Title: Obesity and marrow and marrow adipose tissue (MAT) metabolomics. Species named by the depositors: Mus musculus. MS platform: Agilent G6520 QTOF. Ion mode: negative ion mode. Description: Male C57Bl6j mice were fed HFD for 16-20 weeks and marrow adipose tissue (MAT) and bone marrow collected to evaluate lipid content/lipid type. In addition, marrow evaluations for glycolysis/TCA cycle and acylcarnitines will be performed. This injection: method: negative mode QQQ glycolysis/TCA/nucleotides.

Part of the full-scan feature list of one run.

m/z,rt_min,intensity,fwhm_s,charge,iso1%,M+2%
241.003,17.27,2.8e3,9,-,-,-
530.319,17.40,1.8e3,27,-,-,-
138.978,17.42,2.7e3,9,-,-,-
784.155,17.47,3.2e4,9,1,35,9
664.123,17.47,4.5e3,8,1,33,10
806.137,17.47,2.3e3,10,1,38,-
339.038,17.57,1.9e3,19,-,-,-
198.956,17.60,1.8e3,13,-,-,-
229.014,17.68,7.0e3,9,1,8,-
171.008,17.76,1.2e4,8,-,-,-
265.045,17.83,1.8e4,10,-,-,-
259.025,17.83,9.8e3,12,-,-,-
96.968,17.83,2.7e3,10,-,-,-
326.966,17.83,2.5e3,8,-,-,-
252.917,17.85,6.4e3,6,-,-,-
363.014,17.85,1.7e3,7,-,-,-
348.910,17.86,3.5e3,9,-,-,-
194.909,17.86,3.1e3,13,1,17,18
174.954,17.86,2.4e3,7,-,-,-
426.888,17.86,1.7e3,6,-,-,-
289.035,17.88,1.1e4,10,1,11,-
366.929,17.88,5.6e3,6,1,23,-
198.957,17.91,3.2e3,27,-,-,-
270.941,17.95,3.5e3,19,1,25,-
366.911,17.98,3.1e3,8,-,-,-
255.825,18.11,2.1e3,213,-,-,-
366.902,18.13,2.7e3,5,-,-,-
297.827,18.16,1.8e3,24,-,-,-
439.056,18.31,2.5e3,9,-,-,-
361.078,18.33,3.8e4,9,-,-,-
346.060,18.33,2.4e4,8,-,-,-
360.078,18.33,5.1e3,8,-,-,-
121.031,18.33,3.0e3,14,-,-,-
165.022,18.34,3.1e3,13,-,-,-
504.294,18.43,1.7e3,10,-,-,-
472.255,18.49,1.8e3,26,-,-,-
258.838,18.53,2.0e3,10,-,-,-
257.826,18.54,2.3e3,20,-,-,-
180.860,18.54,1.9e3,11,-,-,-
530.325,18.58,2.0e3,8,-,-,-
530.322,18.76,2.0e3,75,-,-,-
501.270,18.81,2.6e3,628,-,-,-
257.822,18.96,2.1e3,66,-,-,-
331.107,18.96,1.7e3,58,-,-,-
255.825,18.99,2.0e3,77,-,-,-
346.880,19.06,2.1e3,364,-,-,-
517.286,19.06,1.9e3,79,-,-,-
462.273,19.09,2.9e3,481,-,-,-
635.361,19.12,2.0e3,245,-,-,-
327.021,19.16,2.9e3,289,-,-,-
446.242,19.22,1.7e3,99,-,-,-
486.257,19.24,1.7e3,74,-,-,-
311.908,19.27,2.1e3,26,-,-,-
249.976,19.29,2.1e3,9,-,-,-
362.054,19.32,1.6e4,10,1,14,4
194.909,19.36,3.4e3,29,-,-,-
136.893,19.36,2.6e3,28,-,-,-
134.896,19.37,6.2e3,52,-,-,-
268.904,19.37,2.4e3,399,-,-,-
490.285,19.54,2.0e3,277,-,-,-
418.232,19.54,1.7e3,111,-,-,-
325.022,19.59,6.3e3,286,-,-,-
433.299,19.60,4.3e3,369,-,-,-
339.037,19.75,2.5e3,146,1,22,-
250.984,19.77,1.8e3,26,-,-,-
347.091,19.80,1.7e3,109,-,-,-
530.323,19.84,2.3e3,232,-,-,-
504.298,19.84,2.2e3,195,-,-,-
529.296,19.85,2.5e3,219,-,-,-
345.093,19.87,4.4e3,140,-,-,-
487.287,19.92,1.3e4,350,1,32,54
444.245,19.92,2.9e3,309,-,-,-
505.284,19.92,2.1e3,268,-,-,-
502.267,19.92,1.7e3,85,-,-,-
446.242,19.92,1.7e3,155,-,-,-
461.273,19.94,9.9e3,381,-,-,-
470.260,19.94,3.8e3,115,-,-,-
513.300,19.94,3.5e3,108,-,-,-
515.289,19.94,2.8e3,128,-,-,-
274.055,19.94,2.8e3,38,-,-,-
472.254,19.94,2.1e3,75,-,-,-
473.271,19.94,2.0e3,192,-,-,-
388.136,19.94,1.8e3,28,-,-,-
486.258,19.94,1.7e3,76,-,-,-
250.981,19.99,1.8e3,18,-,-,-
275.020,20.00,7.2e3,9,-,-,-
517.284,20.00,1.9e3,109,-,-,-
503.280,20.02,5.0e3,352,-,-,-
764.055,20.27,2.6e3,9,1,24,-
742.073,20.28,1.9e4,9,1,27,8
620.025,20.28,1.2e4,10,1,23,7
300.019,20.33,2.9e3,12,-,-,-
259.924,20.33,1.8e3,139,-,-,-
197.042,20.35,7.4e4,10,-,-,-
191.022,20.35,5.3e4,11,1,8,-
301.016,20.35,1.1e4,10,1,7,8
378.995,20.35,8.2e3,13,1,18,-
116.027,20.35,8.0e3,11,-,-,-
372.974,20.35,6.8e3,11,1,21,13
111.010,20.35,5.8e3,11,1,8,-
417.102,20.35,3.1e3,11,-,-,-
377.997,20.35,2.4e3,11,-,-,-
411.081,20.35,2.3e3,10,1,22,-
196.038,20.35,2.2e3,9,-,-,-
294.000,20.35,2.1e3,12,-,-,-
378.994,20.37,8.9e3,10,1,16,13
294.996,20.37,7.6e3,13,1,18,-
371.977,20.37,1.9e3,10,-,-,-
407.284,20.48,3.6e3,104,-,-,-
196.979,20.50,4.8e3,8,-,-,-
472.256,20.63,1.8e3,34,-,-,-
335.906,20.75,2.0e3,184,-,-,-
515.288,20.95,2.3e3,142,-,-,-
257.928,21.06,2.3e3,212,-,-,-
472.253,21.15,1.8e3,71,-,-,-
166.977,21.26,2.3e3,8,-,-,-
426.026,21.41,1.3e4,10,1,15,-
504.300,21.41,2.1e3,31,-,-,-
463.271,21.46,4.0e3,488,-,-,-
257.928,21.58,2.5e3,52,-,-,-
313.911,21.66,1.8e3,210,-,-,-
309.105,21.71,2.3e3,5,-,-,-
294.996,21.71,1.9e3,8,-,-,-
372.977,21.71,1.8e3,3,-,-,-
338.900,21.73,2.0e3,178,-,-,-
345.012,21.88,4.7e3,11,-,-,-
504.299,21.89,1.8e3,90,-,-,-
808.123,21.99,2.1e4,10,1,31,13
403.559,21.99,1.0e4,9,2,34,-
830.106,21.99,1.9e3,9,1,48,-
290.910,22.13,2.2e3,243,-,-,-
442.021,22.26,7.4e3,11,1,16,5
442.871,22.37,1.7e3,217,-,-,-
197.810,22.51,1.7e3,114,-,-,-
249.032,23.53,3.4e3,9,-,-,-
365.893,23.55,1.9e3,584,-,-,-
289.912,23.58,2.6e3,641,-,-,-
444.245,23.63,1.8e3,58,-,-,-
293.894,23.73,1.9e3,335,-,-,-
505.993,23.80,5.2e3,13,1,14,-
290.910,23.88,2.0e3,282,-,-,-
292.894,23.93,7.5e3,762,-,-,-
311.911,24.30,3.3e3,450,-,-,-
370.872,24.31,3.0e3,395,-,-,-
259.924,24.43,2.3e3,151,-,-,-
276.935,24.43,1.9e3,379,-,-,-
260.922,24.46,1.8e3,237,-,-,-
521.988,24.56,3.7e3,12,1,15,-
314.909,24.71,3.8e3,553,-,-,-
337.902,24.83,3.3e3,296,-,-,-
338.900,24.94,2.6e3,158,1,19,-
440.876,24.94,1.9e3,242,-,-,-
259.924,24.96,2.4e3,286,-,-,-
395.872,24.96,1.9e3,203,-,-,-
335.905,25.08,3.6e3,281,-,-,-
397.869,25.18,2.1e3,230,-,-,-
336.902,25.19,1.2e4,415,-,-,-
313.911,25.42,2.4e3,390,-,-,-
396.868,25.49,6.0e3,287,-,-,-
474.846,25.49,2.1e3,236,-,-,-
442.871,25.49,1.8e3,182,-,-,-
155.949,26.20,1.9e3,298,-,-,-
260.922,26.35,1.8e3,182,-,-,-
173.960,26.42,4.3e3,495,-,-,-
156.947,26.55,1.7e3,153,-,-,-
332.920,26.60,2.3e3,431,1,19,-
249.035,26.62,3.2e3,139,-,-,-
257.928,26.65,3.1e3,404,-,-,-
258.924,26.67,1.1e4,724,-,-,-
136.938,26.70,2.2e3,204,-,-,-
172.960,26.75,3.3e4,655,-,-,-
154.949,26.75,1.4e4,532,-,-,-
311.911,26.75,2.9e3,198,-,-,-
504.301,26.85,2.4e3,19,-,-,-
438.969,26.88,1.7e3,20,-,-,-
416.272,26.90,1.8e3,61,-,-,-
434.301,26.92,2.3e3,60,-,-,-
449.295,26.92,2.2e3,80,-,-,-
230.989,26.93,3.4e3,166,-,-,-
446.245,26.93,2.1e3,25,-,-,-
487.287,26.95,1.4e4,115,1,36,56
461.274,26.95,1.1e4,98,-,-,-
503.281,26.95,5.6e3,130,-,-,-
470.260,26.95,4.1e3,132,1,39,51
444.246,26.95,3.8e3,85,-,-,-
162.841,26.95,3.5e3,4,-,-,-
513.300,26.95,3.5e3,130,-,-,-
515.288,26.95,3.4e3,151,-,-,-
160.844,26.95,3.4e3,5,-,-,-
180.991,26.95,2.9e3,25,-,-,-
309.104,26.95,2.6e3,7,-,-,-
504.295,26.95,2.6e3,12,-,-,-
259.926,26.95,2.1e3,12,-,-,-
191.021,26.95,2.0e3,5,-,-,-
491.274,26.95,1.8e3,44,-,-,-
637.344,26.95,1.8e3,60,-,-,-
445.243,26.95,1.8e3,8,-,-,-
477.271,26.95,1.7e3,40,-,-,-
663.349,27.00,1.9e3,139,-,-,-
447.274,27.00,1.8e3,72,-,-,-
